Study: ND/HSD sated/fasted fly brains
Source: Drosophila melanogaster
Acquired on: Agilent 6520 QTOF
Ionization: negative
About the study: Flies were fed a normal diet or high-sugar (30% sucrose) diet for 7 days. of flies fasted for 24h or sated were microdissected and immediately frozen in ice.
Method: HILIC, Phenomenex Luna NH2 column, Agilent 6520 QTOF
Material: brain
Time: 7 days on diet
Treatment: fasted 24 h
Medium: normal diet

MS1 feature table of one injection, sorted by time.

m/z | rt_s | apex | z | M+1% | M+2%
196.914 | 1226 | 1.3e3 | - | - | -
644.115 | 1226 | 1.2e3 | - | - | -
186.994 | 1227 | 8.9e2 | - | - | -
259.922 | 1228 | 9.3e2 | - | - | -
416.960 | 1228 | 8.0e2 | - | - | -
176.926 | 1229 | 1.0e3 | - | - | -
968.000 | 1230 | 7.4e2 | - | - | -
1000.922 | 1231 | 1.1e3 | - | - | -
176.977 | 1231 | 6.8e2 | - | - | -
208.937 | 1232 | 1.1e3 | - | - | -
123.033 | 1233 | 8.4e2 | - | - | -
338.047 | 1234 | 9.4e2 | - | - | -
675.087 | 1234 | 7.0e2 | - | - | -
595.979 | 1235 | 1.1e3 | - | - | -
400.005 | 1235 | 9.6e2 | - | - | -
401.992 | 1235 | 8.1e2 | - | - | -
353.857 | 1235 | 6.7e2 | - | - | -
517.852 | 1235 | 6.4e2 | - | - | -
518.006 | 1236 | 1.7e3 | - | - | -
384.033 | 1236 | 1.5e3 | - | - | -
198.954 | 1236 | 9.0e2 | - | - | -
739.029 | 1236 | 7.6e2 | - | - | -
270.930 | 1237 | 7.8e2 | - | - | -
137.936 | 1238 | 9.5e2 | - | - | -
691.976 | 1238 | 9.1e2 | - | - | -
173.110 | 1238 | 6.7e2 | - | - | -
983.999 | 1239 | 7.4e2 | - | - | -
399.861 | 1239 | 6.5e2 | - | - | -
385.033 | 1240 | 8.0e2 | - | - | -
435.092 | 1240 | 6.6e2 | - | - | -
554.812 | 1241 | 6.5e2 | - | - | -
354.853 | 1242 | 9.9e2 | - | - | -
208.070 | 1242 | 8.0e2 | - | - | -
212.912 | 1242 | 7.8e2 | - | - | -
346.055 | 1243 | 7.5e2 | - | - | -
380.902 | 1243 | 6.8e2 | - | - | -
283.264 | 1243 | 6.7e2 | - | - | -
439.874 | 1244 | 7.3e2 | - | - | -
270.882 | 1245 | 1.7e3 | - | - | -
196.912 | 1245 | 9.5e2 | - | - | -
